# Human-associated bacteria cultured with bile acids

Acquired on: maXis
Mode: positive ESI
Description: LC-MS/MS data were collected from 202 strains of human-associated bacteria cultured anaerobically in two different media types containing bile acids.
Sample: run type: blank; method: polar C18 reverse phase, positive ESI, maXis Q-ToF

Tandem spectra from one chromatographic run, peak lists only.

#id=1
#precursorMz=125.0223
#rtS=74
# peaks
1) 77.0409:97
2) 80.0499:90
3) 81.9399:176
4) 84.9607:999
5) 85.0248:50
6) 94.0279:176
7) 96.9946:119
8) 109.9416:57
9) 122.0221:123
$$$$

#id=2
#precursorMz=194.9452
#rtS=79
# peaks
1) 84.9600:96
2) 103.0529:50
3) 107.0510:146
4) 107.9612:43
5) 117.9001:66
6) 127.0925:130
7) 135.0443:999
8) 136.0537:92
9) 138.9167:61
10) 140.9073:90
11) 140.9559:87
12) 141.0246:80
13) 148.0930:59
14) 152.9339:36
15) 163.0365:106
16) 168.9197:141
$$$$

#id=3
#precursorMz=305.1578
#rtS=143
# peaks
1) 84.0809:278
2) 84.9589:107
3) 95.0617:44
4) 176.9352:36
5) 177.1044:41
6) 178.8763:49
7) 181.9539:63
8) 183.0273:46
9) 188.9243:90
10) 192.9090:33
11) 200.9681:44
12) 201.0048:44
13) 208.8826:44
14) 225.1718:41
15) 230.0841:40
16) 230.9521:60
17) 238.8866:43
18) 240.9077:50
19) 244.0415:32
20) 248.8974:60
21) 257.0900:40
22) 263.9127:54
23) 264.9035:38
24) 276.0159:30
25) 278.2242:40
26) 300.7844:44
27) 303.2339:41
28) 305.1572:999
$$$$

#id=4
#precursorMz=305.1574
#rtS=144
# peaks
1) 83.9759:72
2) 84.0806:101
3) 84.9620:78
4) 85.0794:109
5) 129.0994:66
6) 141.9722:111
7) 141.9981:70
8) 158.9281:76
9) 186.0060:70
10) 187.8896:95
11) 195.0824:74
12) 196.8506:99
13) 203.0636:85
14) 208.0699:70
15) 212.0033:76
16) 216.9443:87
17) 217.8801:87
18) 244.8731:103
19) 246.9706:134
20) 248.9949:70
21) 250.9399:93
22) 251.9312:87
23) 252.9434:76
24) 256.8894:66
25) 259.0147:114
26) 270.9014:72
27) 272.8243:116
28) 274.8901:89
29) 280.0626:64
30) 297.8613:58
31) 299.8998:80
32) 302.9472:54
33) 305.1580:999
$$$$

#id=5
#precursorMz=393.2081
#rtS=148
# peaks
1) 82.9600:86
2) 84.0824:62
3) 107.0842:81
4) 112.0855:78
5) 140.9165:95
6) 144.9257:59
7) 150.9749:147
8) 173.0098:67
9) 181.1027:95
10) 190.9609:76
11) 200.9821:81
12) 203.9601:78
13) 206.0239:107
14) 215.9243:81
15) 222.9908:69
16) 227.0677:64
17) 238.9101:74
18) 239.1485:117
19) 242.9652:121
20) 246.9492:83
21) 247.9815:117
22) 258.9286:81
23) 267.9853:107
24) 276.9861:76
25) 278.8694:105
26) 289.9065:74
27) 290.8295:124
28) 290.9363:67
29) 300.9884:102
30) 312.8829:117
31) 327.1736:83
32) 330.9712:62
33) 335.1172:71
34) 349.1889:69
35) 356.2208:64
36) 393.2068:999
$$$$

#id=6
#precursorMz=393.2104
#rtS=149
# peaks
1) 103.0511:62
2) 110.0671:40
3) 149.0230:88
4) 149.9611:44
5) 152.0548:64
6) 164.9186:53
7) 182.8891:73
8) 188.9144:126
9) 206.9260:42
10) 211.0701:86
11) 219.2140:42
12) 224.0622:46
13) 227.0619:46
14) 227.8924:70
15) 236.8524:59
16) 248.9358:55
17) 248.9616:46
18) 271.8712:119
19) 282.0656:39
20) 284.1145:59
21) 287.9449:60
22) 301.9249:42
23) 308.7874:62
24) 318.1147:88
25) 327.9992:77
26) 331.2149:53
27) 336.9508:77
28) 343.8590:79
29) 352.8975:108
30) 352.9455:79
31) 355.8798:70
32) 373.9610:59
33) 393.2115:999
$$$$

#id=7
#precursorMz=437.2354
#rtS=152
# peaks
1) 95.0595:72
2) 96.9863:83
3) 101.0615:68
4) 133.0549:87
5) 137.0605:51
6) 151.0727:68
7) 163.1013:63
8) 174.0452:63
9) 185.1140:89
10) 186.1152:40
11) 192.1028:119
12) 212.9167:72
13) 214.9147:78
14) 224.9384:87
15) 232.8880:47
16) 247.0088:51
17) 260.0641:102
18) 317.0113:66
19) 328.2392:80
20) 349.2162:76
21) 354.0548:74
22) 368.8821:80
23) 371.1073:89
24) 418.8163:49
25) 437.2334:999
$$$$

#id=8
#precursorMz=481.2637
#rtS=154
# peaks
1) 143.0436:100
2) 152.0672:105
3) 158.0906:60
4) 181.0895:107
5) 188.9212:115
6) 194.1233:145
7) 244.9638:70
8) 248.9387:102
9) 248.9740:107
10) 253.1030:77
11) 269.8973:72
12) 277.8705:72
13) 280.8919:72
14) 285.8338:120
15) 290.8836:67
16) 292.7889:115
17) 311.9257:120
18) 314.8787:77
19) 315.9425:65
20) 319.3829:90
21) 327.1863:60
22) 344.3807:112
23) 348.8872:97
24) 350.1983:92
25) 350.9724:110
26) 369.2039:120
27) 384.8994:67
28) 387.7767:87
29) 390.8507:85
30) 412.9477:120
31) 417.6988:137
32) 424.3908:92
33) 437.9676:92
34) 471.8280:107
35) 476.2636:82
36) 481.2684:999
$$$$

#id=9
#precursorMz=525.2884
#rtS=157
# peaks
1) 84.0422:64
2) 120.0552:84
3) 136.0401:92
4) 155.0939:88
5) 175.1147:66
6) 179.1066:66
7) 281.8569:117
8) 286.8997:92
9) 303.0735:68
10) 312.9108:80
11) 318.9246:68
12) 360.8673:56
13) 368.8624:76
14) 369.3255:107
15) 370.8627:98
16) 394.0742:96
17) 414.8615:113
18) 464.9343:50
19) 525.2905:999
$$$$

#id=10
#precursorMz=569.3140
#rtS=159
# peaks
1) 84.0420:70
2) 122.0941:95
3) 130.0843:83
4) 143.9951:130
5) 207.0075:65
6) 217.1170:97
7) 271.1393:60
8) 274.9413:79
9) 282.9676:100
10) 286.9171:51
11) 288.9117:83
12) 297.8711:95
13) 303.1163:100
14) 310.1887:86
15) 318.9905:83
16) 323.1301:72
17) 358.1384:102
18) 358.8392:58
19) 359.8443:114
20) 393.2516:83
21) 402.7880:74
22) 403.9853:137
23) 419.9536:114
24) 427.9748:56
25) 449.8382:76
26) 472.8302:81
27) 479.2982:100
28) 490.8209:93
29) 495.2964:76
30) 500.7853:56
31) 557.7640:111
32) 569.3200:999
$$$$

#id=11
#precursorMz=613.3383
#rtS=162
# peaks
1) 86.0964:154
2) 209.0058:66
3) 209.1241:41
4) 222.0226:72
5) 256.1805:74
6) 302.9210:62
7) 311.1453:57
8) 342.9314:57
9) 352.1442:78
10) 362.8717:88
11) 376.9931:78
12) 380.8705:55
13) 391.8631:62
14) 400.9211:84
15) 412.8586:98
16) 438.8349:76
17) 440.0620:51
18) 445.1101:62
19) 474.2879:66
20) 478.4454:98
21) 482.6988:55
22) 483.2816:84
23) 493.9145:47
24) 540.8467:80
25) 542.2958:94
26) 604.8557:119
27) 613.3408:999
$$$$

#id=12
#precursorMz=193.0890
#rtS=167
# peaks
1) 84.9613:207
2) 88.9085:49
3) 91.0574:113
4) 92.0574:87
5) 98.0595:92
6) 105.0636:125
7) 107.0493:502
8) 108.0573:309
9) 120.0792:113
10) 125.9360:132
11) 132.0066:82
12) 135.0462:999
13) 135.1220:57
14) 136.0465:90
15) 147.0683:85
16) 147.0894:113
17) 149.0222:108
18) 152.0237:75
19) 164.1098:134
20) 168.9280:130
21) 171.9290:90
22) 172.9583:92
$$$$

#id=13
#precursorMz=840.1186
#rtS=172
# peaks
1) 110.0743:95
2) 173.0918:113
3) 188.0622:80
4) 202.0894:91
5) 219.0998:999
6) 225.1061:82
7) 243.1333:91
8) 267.1278:85
9) 283.2141:91
10) 286.8712:69
11) 320.3130:89
12) 403.2349:100
13) 417.0908:87
14) 438.8544:85
15) 442.8013:69
16) 464.1900:89
17) 472.7398:117
18) 475.0007:89
19) 482.8724:97
20) 496.8343:91
21) 561.8012:69
22) 611.2876:89
23) 615.6420:78
24) 617.9619:74
25) 619.8907:119
26) 628.3419:67
27) 630.8290:69
28) 631.3762:89
29) 633.3307:85
30) 634.8501:89
31) 642.8409:74
32) 663.8409:72
33) 702.8035:82
34) 715.6572:108
35) 736.6446:72
36) 757.8265:85
$$$$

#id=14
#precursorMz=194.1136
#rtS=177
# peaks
1) 83.9759:51
2) 84.9631:228
3) 91.0542:57
4) 98.9739:59
5) 107.0503:327
6) 108.0526:55
7) 111.0567:48
8) 117.0685:65
9) 135.0438:999
10) 135.0938:82
11) 151.9511:74
12) 155.0061:80
13) 164.9180:49
14) 167.0934:49
15) 169.0643:99
16) 174.1037:45
$$$$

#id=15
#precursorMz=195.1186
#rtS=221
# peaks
1) 90.9535:120
2) 90.9744:102
3) 107.0507:588
4) 116.9150:54
5) 118.9044:79
6) 119.0575:84
7) 121.0536:48
8) 134.0840:54
9) 135.0235:118
10) 135.0453:999
11) 150.0913:93
12) 154.9392:84
13) 155.0867:109
14) 169.0463:114
15) 186.9987:89
$$$$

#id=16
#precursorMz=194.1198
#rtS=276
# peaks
1) 84.9644:98
2) 85.9428:84
3) 97.9886:66
4) 107.0490:629
5) 110.9620:66
6) 121.1003:72
7) 134.0666:128
8) 134.9469:110
9) 135.0438:999
10) 136.0458:78
11) 164.9694:72
12) 174.9348:48
13) 194.1169:124
$$$$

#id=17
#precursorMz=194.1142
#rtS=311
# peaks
1) 79.0540:89
2) 107.0486:763
3) 135.0445:999
4) 136.0502:97
5) 172.9604:65
6) 194.1171:151
$$$$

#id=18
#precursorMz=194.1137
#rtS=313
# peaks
1) 107.0500:690
2) 108.0530:146
3) 120.0787:57
4) 131.0745:67
5) 135.0452:999
6) 166.0867:48
7) 179.0938:55
$$$$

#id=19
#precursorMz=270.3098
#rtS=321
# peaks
1) 82.9912:226
2) 86.0612:160
3) 102.1295:262
4) 103.1335:208
5) 124.0303:84
6) 154.8756:179
7) 184.2108:179
8) 186.2215:999
9) 187.2281:182
10) 189.1187:80
11) 206.9322:106
12) 221.9351:197
13) 239.0533:142
14) 254.2510:117
15) 255.2557:113
$$$$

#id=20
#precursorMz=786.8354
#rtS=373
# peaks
1) 120.9837:53
2) 128.9517:63
3) 146.9847:105
4) 164.9308:51
5) 184.0740:999
6) 185.0799:46
7) 200.9537:139
8) 202.9571:52
9) 224.9162:51
10) 226.9545:50
11) 242.9363:58
12) 242.9641:46
13) 254.8692:40
14) 288.9608:64
15) 289.1605:61
16) 310.9251:119
17) 314.8464:56
18) 356.8436:63
19) 366.8863:54
20) 378.9165:71
21) 380.9504:43
22) 389.2538:45
23) 390.1620:63
24) 400.8581:45
25) 473.1401:53
26) 514.9451:47
27) 522.8615:45
28) 525.3873:41
29) 579.5355:82
30) 598.8671:68
31) 605.5212:41
32) 629.0258:74
33) 651.0158:61
34) 680.9067:43
35) 725.5032:41
36) 727.5403:87
$$$$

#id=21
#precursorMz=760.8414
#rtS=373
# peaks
1) 90.9761:68
2) 147.9978:46
3) 158.9636:75
4) 162.9951:47
5) 184.0728:999
6) 200.9538:160
7) 216.9385:109
8) 217.9320:58
9) 226.9489:89
10) 238.9281:59
11) 260.9006:64
12) 285.0037:55
13) 287.1586:66
14) 288.9210:93
15) 310.9252:41
16) 332.8949:99
17) 339.0130:43
18) 362.9283:91
19) 368.9045:45
20) 370.2086:42
21) 376.8210:42
22) 419.1486:47
23) 420.9398:42
24) 437.1862:51
25) 440.5319:41
26) 468.9706:60
27) 550.8606:46
28) 591.5390:45
29) 626.9676:51
30) 650.8542:50
31) 662.6271:53
32) 671.1694:57
33) 683.2449:50
34) 685.6662:78
35) 704.8207:47
36) 757.5818:41
$$$$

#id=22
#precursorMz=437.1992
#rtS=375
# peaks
1) 130.9620:91
2) 165.0864:93
3) 183.9978:100
4) 186.9134:114
5) 194.9735:102
6) 229.0845:73
7) 230.9594:75
8) 303.1111:54
9) 349.0224:109
10) 371.1689:93
11) 419.1943:79
12) 437.1936:999
$$$$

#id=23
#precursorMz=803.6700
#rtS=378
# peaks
1) 90.9757:23
2) 125.0010:54
3) 146.9815:21
4) 172.9756:18
5) 184.0384:26
6) 184.0729:999
7) 185.0782:19
8) 200.9514:113
9) 216.9395:33
10) 226.9539:125
11) 298.8824:22
12) 310.9235:26
13) 352.9113:45
14) 388.9010:24
15) 394.8816:28
16) 397.8414:22
17) 417.8561:27
18) 420.9160:43
19) 462.8673:19
20) 483.9288:24
21) 490.8210:30
22) 526.9177:31
23) 527.0692:29
24) 533.2510:23
25) 541.0346:22
26) 558.8217:24
27) 583.8518:24
28) 590.6015:29
29) 664.9650:21
30) 672.8727:24
31) 685.6306:32
32) 704.5826:22
33) 713.5022:24
34) 721.4576:19
35) 801.6920:40
36) 803.6631:65
$$$$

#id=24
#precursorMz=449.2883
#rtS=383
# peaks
1) 90.9765:32
2) 127.0359:31
3) 128.9535:162
4) 142.0589:31
5) 158.9622:34
6) 169.0815:26
7) 188.0659:26
8) 241.9959:42
9) 244.1226:46
10) 253.1025:37
11) 272.0536:39
12) 277.1073:42
13) 278.1290:33
14) 315.1911:23
15) 321.1312:25
16) 354.0989:27
17) 359.0244:31
18) 381.1888:35
19) 407.2045:38
20) 431.0818:18
21) 446.4224:19
22) 447.3000:42
23) 449.2878:999
$$$$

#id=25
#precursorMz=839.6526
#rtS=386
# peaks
1) 90.9811:106
2) 104.1065:68
3) 107.0469:68
4) 146.9805:68
5) 158.9660:216
6) 174.9554:54
7) 184.0731:999
8) 200.9504:151
9) 226.9495:280
10) 227.9536:63
11) 264.2744:70
12) 265.2505:56
13) 357.0143:65
14) 362.8479:58
15) 362.9228:203
16) 394.8966:52
17) 430.9091:173
18) 432.8935:59
19) 554.4970:90
20) 598.2064:55
21) 613.6105:56
22) 624.8597:56
23) 642.8517:62
24) 650.8824:59
25) 654.6197:103
26) 656.5982:283
27) 657.5961:179
28) 680.3558:56
29) 704.0569:54
30) 758.9724:65
31) 778.5908:75
32) 779.6112:76
33) 780.5922:228
34) 781.5980:166
35) 782.5931:207
36) 837.6962:83
$$$$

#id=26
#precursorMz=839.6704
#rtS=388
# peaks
1) 86.0962:149
2) 87.0928:87
3) 90.9768:161
4) 124.9948:85
5) 138.0541:87
6) 146.9791:73
7) 150.0582:85
8) 158.9681:234
9) 184.0753:626
10) 185.0785:91
11) 186.0735:99
12) 226.9531:450
13) 238.9255:115
14) 242.9307:135
15) 252.0851:73
16) 307.9254:85
17) 343.1373:91
18) 362.9241:448
19) 430.9103:79
20) 431.1100:93
21) 471.1089:99
22) 566.3257:79
23) 579.5302:172
24) 653.5926:81
25) 654.6098:168
26) 656.5894:327
27) 657.5759:105
28) 778.6229:295
29) 779.5974:95
30) 780.5854:999
31) 780.6595:81
32) 781.5888:331
33) 782.5848:79
34) 836.6938:145
35) 837.7004:73
36) 839.6624:494
$$$$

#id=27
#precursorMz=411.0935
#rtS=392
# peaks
1) 83.0479:117
2) 86.0975:82
3) 90.9765:142
4) 111.0778:75
5) 119.0883:162
6) 130.1613:91
7) 147.0012:82
8) 184.0739:203
9) 184.8861:140
10) 185.0737:82
11) 191.0569:94
12) 203.0823:85
13) 207.0748:94
14) 210.1804:50
15) 227.0365:57
16) 255.0482:82
17) 264.2682:107
18) 266.2708:80
19) 279.9072:94
20) 344.8094:46
21) 351.1796:98
22) 383.1537:62
23) 383.2795:103
24) 411.0906:999
$$$$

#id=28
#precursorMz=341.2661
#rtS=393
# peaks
1) 81.0696:47
2) 83.0836:117
3) 84.0899:77
4) 88.0720:69
5) 96.0898:36
6) 100.0762:83
7) 119.0148:63
8) 149.1305:53
9) 162.0742:62
10) 169.0970:68
11) 204.0191:45
12) 223.2042:53
13) 240.2349:51
14) 255.2896:56
15) 302.1553:83
16) 325.1719:53
17) 328.8341:56
18) 339.2610:39
19) 341.2679:999
$$$$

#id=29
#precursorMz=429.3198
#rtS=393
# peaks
1) 90.9770:243
2) 97.0630:38
3) 117.0925:31
4) 130.1634:43
5) 158.9649:262
6) 200.1673:24
7) 226.9523:77
8) 267.0364:30
9) 301.1213:28
10) 312.3019:38
11) 324.3507:27
12) 427.3423:24
13) 429.3178:999
$$$$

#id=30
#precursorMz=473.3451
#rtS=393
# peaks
1) 200.9525:477
2) 217.0813:77
3) 227.2001:42
4) 305.1716:88
5) 371.1699:39
6) 409.1827:42
7) 462.1791:52
8) 470.3876:44
9) 471.3053:54
10) 471.3360:54
11) 473.3409:999
$$$$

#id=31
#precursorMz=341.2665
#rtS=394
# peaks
1) 79.0539:99
2) 80.9468:60
3) 93.0696:101
4) 97.1056:62
5) 122.1034:52
6) 124.9967:71
7) 128.1081:64
8) 140.0674:67
9) 145.1014:64
10) 149.1273:56
11) 177.1630:66
12) 184.1759:94
13) 184.8880:66
14) 203.0754:96
15) 203.1003:77
16) 269.2162:75
17) 304.3085:49
18) 339.3467:62
19) 341.2652:999
$$$$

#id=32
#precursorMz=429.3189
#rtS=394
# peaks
1) 90.9771:317
2) 121.0661:28
3) 145.1005:34
4) 151.0232:20
5) 158.9640:296
6) 163.0152:40
7) 195.0591:39
8) 226.9570:116
9) 227.9553:27
10) 228.9553:31
11) 259.1272:31
12) 263.9104:23
13) 301.1376:33
14) 331.1875:25
15) 371.0592:25
16) 429.3182:999
$$$$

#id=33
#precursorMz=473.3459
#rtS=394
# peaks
1) 90.9781:35
2) 116.0195:19
3) 132.9851:33
4) 184.8867:32
5) 200.9523:131
6) 202.0976:27
7) 227.2019:49
8) 251.7140:18
9) 252.0056:21
10) 252.8703:21
11) 266.8586:36
12) 270.2431:28
13) 340.3604:26
14) 434.1991:38
15) 437.2160:34
16) 454.3224:25
17) 471.3413:32
18) 473.3441:999
$$$$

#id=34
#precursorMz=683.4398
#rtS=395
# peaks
1) 190.9425:178
2) 192.9683:96
3) 216.9422:110
4) 230.9212:107
5) 281.0651:91
6) 347.0277:91
7) 352.9158:102
8) 353.2665:69
9) 409.2211:104
10) 410.8751:99
11) 411.2035:126
12) 420.9092:77
13) 421.8094:74
14) 437.1971:82
15) 501.2311:55
16) 518.9249:115
17) 558.1127:143
18) 573.1849:96
19) 581.5668:104
20) 598.3643:137
21) 599.1119:91
22) 608.4103:82
23) 640.9994:91
24) 680.3635:88
25) 683.4391:999
$$$$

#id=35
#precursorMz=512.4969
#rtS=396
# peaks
1) 83.0592:139
2) 109.1035:117
3) 138.0555:136
4) 144.0976:125
5) 174.9485:83
6) 175.1461:83
7) 184.8891:194
8) 220.0906:105
9) 228.2314:178
10) 235.1301:97
11) 238.2504:97
12) 255.2442:61
13) 256.2652:999
14) 257.0597:94
15) 274.2857:136
16) 277.2139:64
17) 280.8679:139
18) 283.2609:519
19) 284.2680:536
20) 289.2321:105
21) 311.2989:169
22) 353.8295:117
23) 380.2728:94
24) 495.2457:61
25) 509.3282:94
26) 510.2569:211
27) 510.5326:58
28) 512.4985:308
$$$$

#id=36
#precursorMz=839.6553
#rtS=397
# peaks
1) 86.0972:174
2) 90.9760:243
3) 131.0553:136
4) 149.1376:119
5) 158.9675:243
6) 159.1291:122
7) 184.0734:878
8) 185.0760:91
9) 204.0851:176
10) 216.9465:110
11) 226.9527:999
12) 228.1461:117
13) 267.2622:100
14) 291.2300:98
15) 362.9291:451
16) 392.2258:122
17) 430.9018:155
18) 431.0624:95
19) 431.8409:98
20) 572.8533:100
21) 653.6081:136
22) 654.6100:157
23) 656.5858:637
24) 657.6045:350
25) 666.1064:100
26) 716.6736:95
27) 757.7428:131
28) 778.5917:355
29) 780.5879:768
30) 781.5800:422
31) 782.5900:119
32) 783.6004:124
33) 836.6540:129
34) 837.4729:138
35) 837.7016:122
36) 839.6649:651
$$$$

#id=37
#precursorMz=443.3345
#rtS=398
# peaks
1) 90.9714:67
2) 109.0986:86
3) 149.1074:56
4) 153.0285:59
5) 174.9797:78
6) 212.1993:84
7) 212.2421:47
8) 260.8675:61
9) 262.8688:51
10) 305.2135:34
11) 310.8411:83
12) 317.2015:35
13) 377.2353:42
14) 385.2045:95
15) 395.4474:67
16) 440.4312:56
17) 441.3176:78
18) 443.3340:999
$$$$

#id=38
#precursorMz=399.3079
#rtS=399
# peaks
1) 86.1006:39
2) 107.0834:33
3) 128.9537:112
4) 185.0749:36
5) 189.0141:34
6) 199.0707:38
7) 204.0697:36
8) 264.2708:22
9) 284.8456:23
10) 311.2977:33
11) 341.2659:40
12) 396.2379:35
13) 397.2822:56
14) 399.3075:999
$$$$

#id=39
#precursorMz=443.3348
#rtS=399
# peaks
1) 123.0656:22
2) 123.1136:22
3) 128.9524:61
4) 158.9620:25
5) 178.1108:16
6) 181.0452:22
7) 181.0842:27
8) 184.8849:14
9) 198.1096:20
10) 284.8508:37
11) 295.1537:18
12) 299.2013:26
13) 320.8637:12
14) 376.3210:18
15) 396.8733:15
16) 402.2455:24
17) 437.0442:19
18) 441.3185:137
19) 443.3365:999
$$$$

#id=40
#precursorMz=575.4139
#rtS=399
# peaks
1) 86.1050:42
2) 95.0864:44
3) 133.1090:52
4) 162.9089:51
5) 200.9544:76
6) 237.1093:31
7) 245.8539:68
8) 289.1312:72
9) 310.9290:38
10) 331.1643:46
11) 346.7808:47
12) 392.8339:34
13) 438.2104:98
14) 538.9562:38
15) 559.3598:50
16) 571.7571:46
17) 573.1741:44
18) 573.3867:29
19) 575.4131:999
$$$$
